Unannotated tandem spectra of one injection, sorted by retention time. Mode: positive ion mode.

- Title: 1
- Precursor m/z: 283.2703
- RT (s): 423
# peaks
69.0729/46; 81.0729/43; 83.0884/51; 93.0727/85; 95.0882/98; 97.0677/61
97.1041/61; 107.0879/70; 109.1042/44; 111.0829/32; 121.1041/100; 125.0994/43
135.1191/91; 139.1144/21; 149.1360/62; 163.1521/50; 177.1680/32; 247.2491/24

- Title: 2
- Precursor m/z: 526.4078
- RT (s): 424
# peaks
88.0420/2; 89.0630/1; 98.9878/3; 104.1099/2; 109.1038/2; 121.0669/2
133.0882/4; 155.0139/6; 173.0238/4; 184.0768/8; 227.2061/100; 228.2102/18
267.2766/1; 339.2273/2; 341.3131/34; 342.3170/10; 354.3093/4; 524.3832/2

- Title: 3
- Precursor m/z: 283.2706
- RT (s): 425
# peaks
69.0725/48; 79.0567/37; 81.0726/56; 83.0882/71; 93.0727/81; 95.0882/91
97.0675/59; 97.1040/59; 107.0884/99; 109.1041/48; 111.0833/36; 121.1043/99
125.0993/31; 135.1202/100; 139.1150/29; 149.1363/69; 153.1312/24; 163.1518/40

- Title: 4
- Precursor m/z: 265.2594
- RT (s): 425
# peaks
69.0727/27; 79.0569/40; 81.0722/58; 83.0881/49; 93.0728/69; 95.0881/100
97.0677/21; 97.1034/38; 107.0890/63; 109.1038/54; 111.0830/20; 121.1046/69
123.1200/19; 135.1203/58; 149.1359/54; 163.1524/25; 247.2484/41; 265.2585/30

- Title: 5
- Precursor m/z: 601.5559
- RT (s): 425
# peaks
125.0994/11; 135.1203/19; 139.1153/17; 149.1363/20; 153.1313/19; 163.1522/18
167.1472/17; 177.1682/14; 181.1631/15; 191.1841/12; 195.1792/13; 209.1953/10
247.2483/70; 248.2517/16; 265.2593/100; 266.2628/23; 283.2703/92; 284.2739/21

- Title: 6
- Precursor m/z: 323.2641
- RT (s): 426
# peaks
81.0729/23; 83.0875/22; 93.0725/18; 95.0877/35; 97.0678/22; 97.1037/24
98.9869/100; 107.0886/33; 109.1043/22; 111.0845/23; 121.1037/44; 135.1204/44
149.1358/34; 167.1485/16; 177.1677/22; 247.2474/22; 265.2596/22; 323.2638/29

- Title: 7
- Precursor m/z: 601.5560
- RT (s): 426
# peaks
121.1045/12; 125.0994/12; 135.1204/20; 139.1154/18; 149.1363/22; 153.1313/19
163.1524/20; 167.1473/18; 177.1684/16; 181.1633/15; 191.1844/12; 195.1793/13
247.2485/73; 248.2519/16; 265.2596/100; 266.2630/22; 283.2706/88; 284.2741/19

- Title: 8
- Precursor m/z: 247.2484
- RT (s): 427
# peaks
67.0574/13; 79.0570/36; 81.0729/38; 83.0880/7; 91.0571/28; 93.0728/100
95.0881/55; 105.0725/10; 107.0893/76; 109.1040/19; 121.1041/83; 135.1207/71
149.1362/51; 154.0802/8; 163.1518/28; 177.1672/15; 191.1837/14; 247.2477/29

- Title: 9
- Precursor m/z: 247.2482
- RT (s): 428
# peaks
77.0425/9; 79.0565/61; 81.0724/31; 91.0572/30; 93.0728/100; 95.0882/43
107.0886/77; 109.1038/23; 119.0881/9; 120.0840/13; 121.1045/69; 135.1199/65
149.1359/35; 154.0772/9; 163.1520/19; 177.1690/15; 191.1844/14; 247.2484/18

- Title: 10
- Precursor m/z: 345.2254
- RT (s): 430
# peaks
105.0360/100; 106.0404/8; 121.1041/5; 135.1196/4; 163.0796/46; 164.0834/4
233.0982/6; 339.2300/5; 345.2212/13

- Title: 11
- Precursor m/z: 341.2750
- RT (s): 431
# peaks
95.0871/1; 97.0677/1; 98.9873/7; 105.0363/26; 109.1035/2; 123.0840/3
135.1191/1; 149.1347/1; 163.0781/13; 174.9951/2; 183.0685/2; 193.0895/1
209.0824/2; 321.2169/17; 322.2195/4; 323.2173/2; 339.2298/47; 341.2744/100

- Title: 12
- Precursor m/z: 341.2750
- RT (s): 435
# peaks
98.9861/2; 105.0370/14; 106.0389/2; 123.0440/1; 123.0836/2; 125.0998/1
135.1182/1; 137.0597/1; 139.0087/1; 163.0797/14; 164.0848/2; 181.0886/2
209.0830/3; 321.2169/6; 322.2192/1; 339.2292/25; 341.2747/100

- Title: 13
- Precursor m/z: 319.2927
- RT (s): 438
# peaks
71.0876/4; 80.9768/7; 85.1041/13; 89.0625/21; 98.9870/100; 116.9957/5
133.0895/7; 157.0190/4

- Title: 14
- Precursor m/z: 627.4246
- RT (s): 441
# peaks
227.2058/13; 228.2097/2; 269.1432/2; 282.2867/5; 283.2908/1; 325.2068/100
325.2839/2; 326.2103/22; 327.2116/3; 624.0499/4

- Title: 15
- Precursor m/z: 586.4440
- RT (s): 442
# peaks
111.0804/1; 123.0457/1; 137.0611/1; 139.0091/1; 181.0899/1; 195.1006/1
209.0844/1; 227.2047/1; 267.1248/1; 282.2907/1; 284.2959/1; 325.2068/1
558.0318/1; 586.4438/100

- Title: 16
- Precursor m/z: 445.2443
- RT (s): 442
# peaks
159.0221/5; 177.0328/7; 179.0720/34; 197.0837/4; 231.0444/5; 259.0406/33
277.0525/5; 287.1092/9; 315.1050/41; 316.1077/5; 333.1152/24; 343.1730/13
345.1881/5; 371.1693/8; 389.1797/48; 390.1831/8; 443.3446/20; 445.2437/100

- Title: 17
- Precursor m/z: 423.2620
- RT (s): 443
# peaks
106.9923/1; 134.9877/17; 152.9988/32; 154.0016/1; 162.9832/36; 163.9867/2
180.9943/100; 181.9975/5; 199.0052/11; 237.0580/4; 255.0691/2; 311.1329/1

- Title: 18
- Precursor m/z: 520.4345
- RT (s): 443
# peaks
282.1982/4; 282.2863/100; 283.2904/26; 284.2930/2; 517.3840/10; 518.3826/4
520.4329/2

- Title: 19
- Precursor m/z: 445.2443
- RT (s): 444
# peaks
159.0222/4; 177.0329/7; 179.0724/37; 231.0448/6; 259.0408/32; 277.0518/5
287.1098/10; 289.1246/4; 315.1048/40; 316.1087/6; 333.1159/22; 343.1732/12
345.1883/4; 371.1687/8; 389.1801/49; 390.1832/9; 443.3452/14; 445.2436/100

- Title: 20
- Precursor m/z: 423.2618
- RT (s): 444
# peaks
106.9923/1; 134.9876/17; 152.9987/39; 154.0018/2; 162.9832/38; 163.9865/2
171.0099/1; 180.9941/100; 181.9978/4; 182.9994/1; 199.0051/11; 237.0577/4
311.1328/1

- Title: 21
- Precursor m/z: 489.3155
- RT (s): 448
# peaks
95.0906/2; 123.0443/2; 174.0736/3; 181.0885/2; 196.0914/5; 209.0833/2
218.1069/2; 227.2067/17; 255.2374/33; 256.2425/7; 262.1313/2; 282.2833/3
377.2206/2; 464.2978/2; 486.3059/5; 486.8095/3; 487.3719/100; 489.3170/36

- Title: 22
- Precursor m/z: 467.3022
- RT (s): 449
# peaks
89.0637/4; 159.0969/8; 174.0768/5; 188.0761/18; 196.0915/14; 205.0961/5
218.1041/4; 227.2061/100; 228.2094/15; 233.0770/6; 240.1165/6; 255.2386/63
256.2414/12; 277.1030/4; 464.2946/14; 464.7921/11; 465.2964/4; 467.3033/61

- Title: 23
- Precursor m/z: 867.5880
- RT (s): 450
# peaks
133.0896/1; 255.2382/6; 256.2412/4; 257.2428/1; 445.2440/2; 867.5876/100

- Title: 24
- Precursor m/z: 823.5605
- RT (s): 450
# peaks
255.2384/4; 256.2426/3; 257.2445/1; 823.5604/100

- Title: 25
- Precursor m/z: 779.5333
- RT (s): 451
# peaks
255.2384/3; 256.2415/2; 257.2445/1; 779.5329/100

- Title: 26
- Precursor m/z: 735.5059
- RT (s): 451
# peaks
255.2387/2; 256.2416/2; 257.2448/1; 732.4818/1; 735.5056/100

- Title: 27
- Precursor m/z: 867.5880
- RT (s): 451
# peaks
123.0452/1; 133.0878/1; 177.1149/1; 227.2067/1; 255.2381/5; 256.2402/4
257.2430/1; 445.2459/2; 446.2491/1; 541.2676/2; 735.4996/1; 751.4709/1
863.6255/1; 864.5590/1; 864.6370/1; 865.5179/1; 865.5682/1; 867.5877/100

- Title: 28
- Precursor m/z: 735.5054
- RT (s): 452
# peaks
255.2383/2; 256.2419/2; 257.2451/1; 735.5057/100

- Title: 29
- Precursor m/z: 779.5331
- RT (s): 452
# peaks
255.2386/3; 256.2414/2; 257.2451/1; 779.5330/100

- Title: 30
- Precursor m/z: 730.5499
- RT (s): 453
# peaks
89.0625/3; 133.0891/6; 177.1166/2; 255.2384/100; 256.2418/19; 257.2451/2
299.2655/1; 713.5219/1; 730.5487/3

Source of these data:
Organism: Homo sapiens
Mass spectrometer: maXis
Method: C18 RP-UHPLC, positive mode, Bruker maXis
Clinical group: preterm infant
Material: infant stool
Study: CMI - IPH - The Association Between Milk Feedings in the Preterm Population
